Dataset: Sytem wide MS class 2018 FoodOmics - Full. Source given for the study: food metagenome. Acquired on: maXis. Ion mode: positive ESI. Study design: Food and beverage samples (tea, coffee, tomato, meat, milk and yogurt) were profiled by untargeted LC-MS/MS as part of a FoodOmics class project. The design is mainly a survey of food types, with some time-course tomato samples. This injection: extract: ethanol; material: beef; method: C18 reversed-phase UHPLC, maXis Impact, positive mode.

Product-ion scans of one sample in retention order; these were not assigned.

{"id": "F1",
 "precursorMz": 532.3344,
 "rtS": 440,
 "mzs": [86.0975, 104.1079, 120.9658, 146.9816, 164.0083, 184.0729, 327.2886, 367.2847, 368.2876, 389.3035, 391.2857, 471.2845, 472.2886, 473.2642, 474.2673, 487.2414, 530.3590, 532.3374],
 "intensities": [6, 23, 9, 17, 8, 21, 10, 17, 4, 5, 8, 100, 22, 52, 13, 7, 16, 9]}

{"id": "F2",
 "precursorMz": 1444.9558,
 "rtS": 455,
 "mzs": [216.0635, 310.3109, 341.3051, 342.3086, 421.2715, 464.3134, 465.3168, 482.3238, 483.3270, 484.3307, 963.6378, 964.6422],
 "intensities": [1, 1, 25, 6, 3, 13, 3, 100, 25, 4, 3, 2]}

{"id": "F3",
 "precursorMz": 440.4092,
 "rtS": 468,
 "mzs": [85.0295, 102.0927, 121.0658, 123.1175, 184.0739, 283.2627, 284.2659, 293.2981, 300.2878, 301.2954, 319.3107, 320.3117, 340.3213, 341.3230, 366.3398, 381.3014, 437.3228, 440.4079],
 "intensities": [11, 8, 7, 5, 4, 77, 16, 3, 18, 5, 19, 6, 100, 20, 4, 5, 4, 54]}

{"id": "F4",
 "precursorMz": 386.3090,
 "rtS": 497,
 "mzs": [88.0234, 134.0272, 268.2989, 284.2971, 294.3149, 297.2593, 299.2762, 306.3166, 324.2729, 340.3027, 341.3062, 342.2969, 366.3169, 367.3177, 368.2983, 369.2846, 370.2775, 386.3092],
 "intensities": [6, 7, 29, 4, 16, 5, 28, 6, 12, 80, 15, 5, 13, 18, 9, 6, 14, 100]}

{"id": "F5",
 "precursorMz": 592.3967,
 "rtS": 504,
 "mzs": [81.0712, 109.0649, 109.1018, 127.0753, 155.0095, 170.1197, 184.0737, 201.1122, 202.1151, 294.3160, 295.3170, 307.2988, 308.3033, 392.2925, 393.2945, 451.3760, 589.4285, 590.4332],
 "intensities": [11, 4, 3, 14, 13, 3, 20, 100, 12, 16, 4, 13, 3, 20, 4, 6, 34, 13]}

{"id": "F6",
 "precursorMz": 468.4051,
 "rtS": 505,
 "mzs": [85.0293, 86.0343, 140.0683, 144.1014, 184.0729, 294.3182, 311.2957, 321.3294, 322.3274, 328.3214, 343.2262, 368.3515, 369.3573, 409.3279, 465.3793, 466.3762, 466.4229, 468.4033],
 "intensities": [56, 7, 22, 20, 29, 11, 11, 35, 11, 8, 18, 35, 9, 16, 28, 11, 7, 100]}

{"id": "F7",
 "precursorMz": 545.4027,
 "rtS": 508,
 "mzs": [86.0968, 104.1083, 109.1006, 125.0003, 144.0804, 146.9812, 184.0732, 185.0782, 337.2717, 339.2891, 340.2863, 361.2755, 483.2478, 485.2634, 486.2656, 487.2702, 542.4069, 545.4031],
 "intensities": [1, 1, 1, 3, 1, 7, 30, 1, 1, 6, 1, 1, 1, 4, 1, 1, 1, 100]}

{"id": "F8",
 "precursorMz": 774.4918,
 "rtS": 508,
 "mzs": [184.0731, 185.0753, 277.1813, 278.1800, 279.2703, 349.2116, 351.2141, 380.3351, 588.4317, 593.4218, 615.4617, 616.4671, 617.4688, 631.4911, 633.4703, 713.4434, 772.4904, 774.4844],
 "intensities": [100, 6, 15, 3, 3, 5, 3, 6, 4, 3, 15, 6, 4, 4, 8, 3, 6, 6]}

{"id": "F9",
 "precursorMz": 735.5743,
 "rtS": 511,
 "mzs": [135.1186, 146.9790, 184.0732, 185.0750, 249.1805, 277.1796, 278.1808, 351.2187, 369.2281, 379.2817, 380.2874, 545.4220, 546.4381, 551.3757, 553.3837, 557.4096, 686.4753, 733.5005],
 "intensities": [3, 3, 100, 5, 3, 19, 3, 9, 5, 28, 8, 12, 3, 3, 3, 3, 4, 3]}

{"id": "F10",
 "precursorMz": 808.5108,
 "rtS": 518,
 "mzs": [86.0981, 146.9820, 184.0735, 185.0781, 625.4442, 626.4474, 627.4579, 628.4678, 629.4736, 747.4290, 749.4354, 750.4398, 751.4460, 752.4520, 753.4650, 806.4954, 806.5555, 808.5085],
 "intensities": [6, 9, 100, 7, 60, 26, 20, 5, 6, 5, 54, 28, 19, 6, 7, 4, 4, 33]}

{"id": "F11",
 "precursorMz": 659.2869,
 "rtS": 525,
 "mzs": [124.9985, 145.1045, 184.0726, 185.0781, 351.2266, 352.2329, 387.2846, 391.1610, 597.3659, 656.4218, 657.4449, 659.2870],
 "intensities": [1, 1, 23, 2, 18, 4, 1, 1, 1, 1, 1, 100]}

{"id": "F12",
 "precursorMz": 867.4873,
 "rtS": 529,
 "mzs": [125.0021, 137.0605, 146.9809, 184.0732, 185.0760, 221.1160, 239.1263, 341.3057, 561.4146, 562.4170, 563.4254, 607.4574, 608.4608, 805.4884, 807.4545, 811.4973, 864.5666, 865.5653],
 "intensities": [3, 7, 4, 100, 7, 14, 10, 11, 42, 15, 3, 8, 3, 3, 4, 4, 6, 3]}

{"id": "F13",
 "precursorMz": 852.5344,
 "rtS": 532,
 "mzs": [146.9817, 184.0731, 185.0768, 301.2107, 667.4554, 668.4615, 669.4691, 670.4764, 671.4854, 791.4488, 792.4557, 793.4629, 794.4678, 795.4781, 796.4813, 797.4928, 850.5232, 852.5309],
 "intensities": [9, 100, 8, 10, 20, 7, 26, 10, 13, 24, 10, 33, 14, 20, 8, 6, 20, 35]}

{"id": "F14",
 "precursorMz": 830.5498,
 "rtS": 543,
 "mzs": [146.9810, 184.0732, 185.0768, 341.3040, 644.4918, 645.4908, 649.4431, 651.4572, 767.4860, 768.4875, 769.4631, 770.4650, 773.4370, 775.4506, 776.4534, 827.5549, 828.5396, 830.5558],
 "intensities": [6, 100, 6, 4, 4, 5, 7, 9, 4, 4, 7, 3, 8, 10, 4, 5, 13, 12]}

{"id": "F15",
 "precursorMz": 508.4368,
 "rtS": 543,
 "mzs": [85.0293, 104.1053, 121.0646, 137.1336, 144.0804, 184.0734, 185.0759, 363.3682, 364.2931, 365.3007, 366.3128, 505.3510, 506.3496, 506.4509, 508.4361],
 "intensities": [22, 6, 4, 4, 13, 30, 4, 3, 9, 4, 12, 7, 6, 5, 100]}

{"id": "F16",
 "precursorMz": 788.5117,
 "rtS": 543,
 "mzs": [137.0601, 146.9816, 184.0732, 185.0768, 277.1797, 603.4601, 607.4400, 609.4495, 611.4666, 615.4651, 616.4645, 647.4875, 648.4893, 727.4497, 731.4272, 733.4415, 734.4495, 786.5264],
 "intensities": [3, 4, 100, 6, 13, 2, 4, 5, 3, 13, 6, 9, 5, 2, 5, 6, 3, 5]}

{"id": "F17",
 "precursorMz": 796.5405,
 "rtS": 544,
 "mzs": [86.0976, 146.9827, 184.0734, 610.4547, 611.4636, 612.4684, 613.4747, 614.4807, 615.4915, 734.4405, 735.4583, 736.4586, 737.4689, 738.4747, 739.4598, 793.5203, 794.5294, 796.5403],
 "intensities": [8, 17, 100, 10, 55, 20, 53, 22, 15, 6, 41, 21, 41, 22, 15, 8, 31, 33]}

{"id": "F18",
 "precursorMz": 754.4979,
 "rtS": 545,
 "mzs": [146.9826, 184.0731, 185.0761, 246.0870, 525.3933, 569.4188, 570.4199, 571.4337, 572.4371, 649.3844, 650.3804, 693.4094, 694.4130, 695.4155, 708.4561, 709.4620, 752.4794, 754.4979],
 "intensities": [5, 100, 6, 3, 6, 22, 11, 7, 3, 7, 3, 18, 9, 5, 9, 4, 10, 8]}

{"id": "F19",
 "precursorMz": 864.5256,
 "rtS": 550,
 "mzs": [86.0972, 184.0733, 185.0782, 341.3047, 385.2364, 439.3428, 491.3739, 492.3742, 503.3716, 677.4644, 679.4836, 681.4814, 803.4803, 804.4836, 805.4818, 861.5573, 862.5634, 864.5316],
 "intensities": [3, 100, 7, 13, 6, 8, 11, 5, 7, 4, 6, 3, 9, 3, 5, 3, 9, 6]}

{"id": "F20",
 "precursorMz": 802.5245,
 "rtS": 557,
 "mzs": [125.0009, 137.0609, 184.0736, 185.0763, 231.1731, 249.1850, 277.1794, 278.1808, 320.2236, 351.2216, 615.4628, 616.4648, 617.4656, 646.4512, 661.5043, 662.5068, 663.5135, 756.4884],
 "intensities": [3, 4, 100, 7, 3, 4, 30, 5, 4, 2, 26, 15, 4, 2, 13, 7, 3, 4]}

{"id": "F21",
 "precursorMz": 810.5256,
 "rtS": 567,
 "mzs": [86.0976, 146.9817, 184.0732, 185.0769, 625.4752, 627.4597, 628.4633, 629.4709, 630.4782, 631.4879, 749.4608, 751.4527, 752.4554, 753.4653, 754.4690, 755.4824, 808.5406, 810.5247],
 "intensities": [6, 12, 83, 4, 7, 90, 41, 19, 6, 6, 5, 100, 46, 26, 8, 7, 5, 70]}

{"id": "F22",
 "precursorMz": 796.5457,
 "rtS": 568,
 "mzs": [86.0978, 146.9814, 184.0734, 609.4491, 610.4540, 611.4644, 612.4675, 613.4793, 614.4833, 615.4902, 734.4459, 735.4559, 736.4616, 737.4705, 738.4774, 739.4821, 794.5303, 796.5453],
 "intensities": [8, 27, 95, 7, 11, 100, 37, 62, 26, 13, 8, 96, 41, 65, 30, 19, 59, 48]}

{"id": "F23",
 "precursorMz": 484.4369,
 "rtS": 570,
 "mzs": [85.0295, 86.0329, 95.0863, 109.1019, 111.1157, 144.1009, 145.1053, 184.0714, 323.3304, 340.2920, 341.3037, 341.3380, 425.3639, 426.3654, 481.3757, 482.3750, 482.4183, 484.4366],
 "intensities": [47, 3, 1, 2, 1, 8, 1, 1, 3, 1, 2, 2, 15, 5, 1, 1, 1, 100]}

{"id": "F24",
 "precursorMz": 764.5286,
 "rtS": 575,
 "mzs": [117.0697, 119.0872, 121.1012, 131.0875, 133.1012, 145.1043, 184.0734, 185.0755, 197.1308, 308.2950, 309.2989, 359.2583, 360.2620, 361.2749, 373.2376, 387.2869, 406.2707, 764.5371],
 "intensities": [2, 2, 2, 3, 2, 2, 100, 8, 2, 26, 6, 51, 12, 4, 2, 2, 4, 4]}

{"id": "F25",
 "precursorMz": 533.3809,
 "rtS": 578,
 "mzs": [184.0742, 195.0975, 229.1435, 251.1270, 339.2912, 389.3052, 390.3011, 485.3154, 530.4523, 531.3689, 531.4604, 533.3804],
 "intensities": [4, 9, 2, 5, 7, 2, 2, 2, 6, 2, 5, 100]}

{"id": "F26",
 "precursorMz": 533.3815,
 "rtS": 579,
 "mzs": [109.0995, 120.0815, 166.0863, 184.0758, 195.1007, 251.1204, 294.2801, 295.2851, 322.2579, 324.2712, 340.2650, 389.2991, 487.3338, 515.3291, 530.4652, 531.3987, 531.4668, 533.3816],
 "intensities": [5, 13, 9, 8, 5, 5, 17, 6, 9, 7, 5, 6, 4, 10, 15, 11, 11, 100]}

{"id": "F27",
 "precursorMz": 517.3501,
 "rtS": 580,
 "mzs": [86.0964, 125.0005, 137.0189, 144.0808, 165.0524, 184.0732, 185.0771, 313.2767, 401.2977, 455.3491, 457.3274, 459.2444, 473.3615, 489.3543, 490.3598, 515.3810, 515.4488, 517.3510],
 "intensities": [2, 5, 2, 2, 2, 86, 3, 2, 2, 3, 4, 2, 5, 6, 3, 2, 2, 100]}

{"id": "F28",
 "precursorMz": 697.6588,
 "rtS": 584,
 "mzs": [125.0003, 149.1327, 184.0739, 185.0766, 265.2680, 335.2564, 336.2591, 360.3218, 361.3262, 364.2567, 439.3394, 495.2937, 695.4575],
 "intensities": [5, 4, 84, 8, 5, 27, 5, 100, 24, 8, 7, 5, 4]}

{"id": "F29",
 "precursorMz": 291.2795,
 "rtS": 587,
 "mzs": [108.0690, 109.0770, 276.2552, 291.2787],
 "intensities": [6, 31, 4, 100]}

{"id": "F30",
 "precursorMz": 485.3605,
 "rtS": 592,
 "mzs": [85.0298, 86.0331, 144.1027, 326.2843, 425.3638, 426.3622, 483.3441, 485.3596],
 "intensities": [10, 1, 1, 1, 3, 1, 1, 100]}

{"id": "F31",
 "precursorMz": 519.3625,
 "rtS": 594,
 "mzs": [120.0810, 125.0001, 166.0861, 174.0918, 184.0728, 206.0649, 252.0696, 268.3007, 269.3023, 292.3005, 309.2607, 326.2872, 327.2910, 328.2867, 416.3512, 417.3538, 502.3362, 519.3629],
 "intensities": [18, 6, 12, 7, 81, 9, 4, 24, 8, 3, 7, 100, 27, 7, 15, 6, 6, 44]}

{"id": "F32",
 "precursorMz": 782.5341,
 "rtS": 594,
 "mzs": [117.0698, 133.1017, 184.0733, 185.0761, 279.2679, 341.3060, 359.2585, 385.2747, 387.2897, 623.5063, 639.4985, 640.5013, 641.5093, 642.5095, 645.4893, 646.4986, 780.4548, 780.5165],
 "intensities": [4, 4, 100, 5, 4, 4, 5, 8, 4, 5, 29, 10, 8, 4, 18, 5, 5, 7]}

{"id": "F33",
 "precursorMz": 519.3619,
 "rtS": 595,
 "mzs": [116.0540, 120.0815, 124.9997, 166.0865, 174.0910, 184.0732, 206.0635, 268.2996, 283.2459, 292.3029, 309.2587, 326.2879, 327.2896, 328.2884, 370.3490, 416.3525, 417.3541, 519.3632],
 "intensities": [5, 27, 5, 13, 10, 90, 13, 28, 4, 4, 6, 100, 24, 5, 4, 14, 6, 39]}

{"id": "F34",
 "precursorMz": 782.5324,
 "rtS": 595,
 "mzs": [143.0831, 157.1020, 184.0733, 185.0746, 341.3040, 359.2611, 361.2731, 385.2718, 639.4977, 640.5017, 641.5087, 642.5132, 645.4902, 646.4906, 721.4640, 780.4547, 780.5212, 782.5287],
 "intensities": [3, 4, 100, 4, 5, 4, 4, 6, 20, 9, 6, 4, 17, 5, 4, 6, 5, 5]}

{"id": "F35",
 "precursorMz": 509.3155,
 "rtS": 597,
 "mzs": [85.0302, 144.0999, 184.0705, 509.3158],
 "intensities": [5, 2, 3, 100]}

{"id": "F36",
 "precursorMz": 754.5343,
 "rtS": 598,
 "mzs": [125.0009, 133.1014, 164.0079, 184.0726, 185.0763, 275.1977, 293.2098, 296.2929, 307.2993, 359.2594, 361.2758, 362.2782, 367.2467, 389.3025, 615.4972, 616.4952, 617.4573, 754.5349],
 "intensities": [3, 3, 4, 100, 6, 3, 6, 4, 4, 3, 10, 3, 5, 3, 11, 4, 5, 11]}

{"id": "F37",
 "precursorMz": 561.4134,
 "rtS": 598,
 "mzs": [184.0738, 223.1311, 224.1357, 257.1704, 279.1572, 339.2907, 505.2350, 559.1222, 559.4242, 559.5203, 561.4131],
 "intensities": [2, 10, 2, 2, 3, 10, 2, 2, 2, 20, 100]}

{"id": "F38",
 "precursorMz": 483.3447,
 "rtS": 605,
 "mzs": [85.0295, 217.0461, 218.0484, 235.0593, 243.0650, 315.1589, 339.2912, 340.2943, 382.3703, 437.3391, 438.3416, 441.2971, 442.3027, 443.3087, 468.3212, 469.3256, 481.2690, 483.3444],
 "intensities": [5, 10, 2, 4, 5, 2, 4, 2, 2, 20, 7, 15, 5, 2, 37, 13, 3, 100]}

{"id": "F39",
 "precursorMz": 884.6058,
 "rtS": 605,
 "mzs": [184.0730, 304.0950, 315.1558, 337.2638, 341.3065, 441.2960, 442.2996, 443.2500, 443.2990, 465.3716, 467.3493, 469.3340, 794.4785, 882.5530, 884.6068],
 "intensities": [6, 1, 1, 1, 1, 19, 5, 1, 1, 3, 4, 1, 1, 1, 100]}

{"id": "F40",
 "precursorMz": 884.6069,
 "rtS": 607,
 "mzs": [184.0736, 283.0187, 441.2977, 442.3001, 467.3622, 468.3785, 546.5157, 716.4629, 824.5135, 881.5987, 884.6065],
 "intensities": [16, 3, 33, 8, 4, 3, 3, 2, 2, 2, 100]}

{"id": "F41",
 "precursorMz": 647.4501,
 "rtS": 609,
 "mzs": [184.0760, 313.2730, 335.1842, 336.1898, 391.2117, 392.2127, 441.2946, 644.4600, 644.5164, 645.3700, 645.4755, 647.4518],
 "intensities": [9, 3, 22, 5, 7, 2, 2, 9, 3, 2, 6, 100]}

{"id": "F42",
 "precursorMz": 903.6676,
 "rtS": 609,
 "mzs": [184.0738, 315.1559, 441.2980, 442.3012, 443.3054, 485.3603, 486.3638],
 "intensities": [2, 1, 100, 32, 5, 12, 4]}

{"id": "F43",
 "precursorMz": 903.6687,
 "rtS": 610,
 "mzs": [184.0746, 315.1561, 441.2982, 442.3012, 443.3069, 485.3632, 486.3654],
 "intensities": [3, 1, 100, 29, 6, 11, 4]}

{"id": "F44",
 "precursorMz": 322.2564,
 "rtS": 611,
 "mzs": [98.0075, 99.0129, 112.0223, 126.0369, 140.0521, 154.0680, 168.0828, 182.0985, 184.8888, 196.1203, 210.1325, 224.1494, 238.1602, 252.1765, 280.2057, 322.2576],
 "intensities": [6, 5, 13, 3, 6, 6, 5, 4, 4, 4, 3, 3, 3, 3, 5, 100]}

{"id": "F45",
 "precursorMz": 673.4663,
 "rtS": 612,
 "mzs": [125.0007, 184.0734, 185.0754, 200.9543, 251.2368, 335.1817, 335.2578, 336.1854, 336.2312, 336.2593, 340.2919, 391.2101, 391.2439, 529.4623, 670.4681, 671.4818, 673.4672],
 "intensities": [3, 100, 3, 2, 2, 12, 11, 3, 2, 3, 1, 2, 2, 1, 1, 3, 45]}

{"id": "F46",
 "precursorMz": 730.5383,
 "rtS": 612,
 "mzs": [164.0092, 184.0723, 185.0764, 237.2204, 296.2918, 297.2937, 337.2733, 338.2769, 394.2694, 550.5239, 586.4838, 587.4651, 589.4815, 591.5060, 593.4527, 687.4347, 691.4277, 730.5405],
 "intensities": [9, 45, 6, 4, 30, 4, 100, 27, 6, 6, 4, 4, 10, 7, 5, 5, 5, 5]}

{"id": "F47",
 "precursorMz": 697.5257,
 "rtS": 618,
 "mzs": [86.0976, 146.9818, 164.9890, 184.0717, 359.2560, 474.4680, 492.4740, 493.4787, 514.4597, 515.4631, 516.4609, 559.4750, 638.4520, 639.4554, 640.4559, 694.5086, 695.4771, 697.5229],
 "intensities": [5, 28, 4, 18, 7, 4, 7, 4, 100, 36, 7, 8, 96, 39, 8, 3, 4, 53]}

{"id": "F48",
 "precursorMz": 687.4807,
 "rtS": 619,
 "mzs": [135.1247, 184.0744, 339.2884, 340.2937, 349.1990, 350.2027, 351.2007, 405.2238, 406.2292, 508.5110, 545.4575, 685.4620, 687.4807],
 "intensities": [1, 9, 2, 1, 30, 7, 1, 7, 2, 1, 1, 1, 100]}

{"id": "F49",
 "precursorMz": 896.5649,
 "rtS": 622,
 "mzs": [95.0857, 158.0807, 184.0721, 220.0361, 260.0273, 274.0679, 278.0410, 296.0490, 305.9803, 339.2879, 340.2933, 623.5026, 624.5063, 625.5082, 626.5136, 764.4595, 842.5306, 896.5652],
 "intensities": [4, 4, 4, 13, 6, 4, 3, 11, 4, 17, 4, 100, 53, 9, 3, 5, 6, 5]}

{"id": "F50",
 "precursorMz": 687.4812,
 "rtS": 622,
 "mzs": [184.0734, 185.0782, 311.2510, 405.2190, 545.4564, 645.3681, 684.4512, 685.3473, 685.4283, 685.5056, 687.4842],
 "intensities": [100, 6, 5, 6, 12, 5, 6, 7, 19, 8, 65]}

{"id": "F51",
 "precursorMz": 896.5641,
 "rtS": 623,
 "mzs": [158.0826, 220.0377, 260.0285, 278.0378, 296.0524, 339.2895, 340.2947, 621.4875, 623.5028, 624.5104, 625.5099, 697.5235, 764.4620, 808.4845, 842.5381, 843.5341, 894.5367, 896.5547],
 "intensities": [12, 10, 6, 4, 13, 18, 5, 6, 100, 53, 13, 4, 6, 5, 6, 6, 6, 9]}

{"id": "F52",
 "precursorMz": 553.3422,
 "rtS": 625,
 "mzs": [164.0080, 184.0767, 279.1217, 441.2173, 442.2218, 497.2802, 498.2809, 499.2823, 515.2864, 538.3007, 550.6283, 551.4430, 551.4974, 551.6351],
 "intensities": [3, 4, 4, 16, 3, 100, 28, 4, 2, 3, 47, 2, 2, 22]}

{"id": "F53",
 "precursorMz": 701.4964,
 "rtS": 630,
 "mzs": [146.9822, 184.0724, 339.2914, 363.2139, 364.2166, 365.2175, 419.2440, 420.2451, 514.4609, 515.4685, 516.4690, 559.4755, 638.4583, 639.4526, 640.4604, 698.5264, 699.5168, 701.4964],
 "intensities": [1, 5, 1, 25, 5, 1, 5, 2, 1, 2, 1, 1, 1, 2, 1, 1, 1, 100]}

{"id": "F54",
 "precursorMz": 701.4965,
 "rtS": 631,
 "mzs": [95.0859, 146.9810, 184.0729, 277.1814, 339.2906, 363.2143, 364.2177, 365.2226, 419.2407, 420.2473, 514.4523, 515.4608, 531.4019, 639.4550, 640.4600, 698.5272, 699.5251, 701.4961],
 "intensities": [1, 1, 5, 1, 2, 42, 9, 1, 10, 2, 1, 3, 1, 2, 1, 2, 1, 100]}

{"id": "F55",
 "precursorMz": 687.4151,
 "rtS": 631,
 "mzs": [184.0728, 185.0792, 684.4667, 685.3553, 685.4135, 685.4915, 687.4155],
 "intensities": [15, 3, 3, 3, 6, 11, 100]}

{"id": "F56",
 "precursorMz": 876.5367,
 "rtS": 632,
 "mzs": [164.0103, 198.0745, 206.0176, 260.0294, 278.0410, 296.0505, 297.0539, 461.2033, 581.4902, 599.5052, 600.5089, 601.5096, 603.4766, 701.4536, 702.4581, 840.5136, 841.5173, 876.5383],
 "intensities": [6, 7, 15, 34, 23, 100, 12, 9, 5, 34, 34, 8, 10, 37, 17, 6, 6, 50]}

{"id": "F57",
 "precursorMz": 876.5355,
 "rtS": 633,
 "mzs": [120.9664, 158.0802, 164.0094, 184.0743, 206.0185, 260.0292, 278.0397, 296.0503, 297.0543, 599.5040, 600.5086, 601.5070, 603.4739, 607.5059, 701.4495, 702.4550, 840.5204, 876.5367],
 "intensities": [6, 6, 8, 5, 17, 37, 17, 100, 7, 24, 22, 8, 9, 6, 29, 11, 8, 44]}

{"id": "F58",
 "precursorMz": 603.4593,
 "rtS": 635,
 "mzs": [265.1753, 285.2417, 291.1937, 293.2108, 294.2105, 311.2586, 319.2295, 349.2367, 557.5069, 558.5021, 600.4855, 600.5368, 601.5285, 603.4611],
 "intensities": [4, 2, 3, 10, 2, 3, 5, 2, 3, 3, 2, 2, 67, 100]}

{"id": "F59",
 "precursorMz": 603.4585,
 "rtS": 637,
 "mzs": [285.2426, 291.1939, 293.2091, 319.2259, 320.2254, 347.2194, 375.2517, 557.5027, 600.4844, 601.3768, 601.5278, 603.4597],
 "intensities": [2, 6, 2, 5, 2, 2, 3, 2, 3, 2, 59, 100]}

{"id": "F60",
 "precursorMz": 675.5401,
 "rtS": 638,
 "mzs": [86.0976, 124.0870, 125.0001, 184.0732, 185.0739, 247.1620, 335.2227, 339.2558, 391.2417, 433.2891, 585.4113, 586.4121, 655.4952, 656.4957, 672.4951, 673.5018],
 "intensities": [2, 2, 3, 100, 4, 1, 1, 1, 2, 1, 8, 2, 2, 2, 2, 11]}
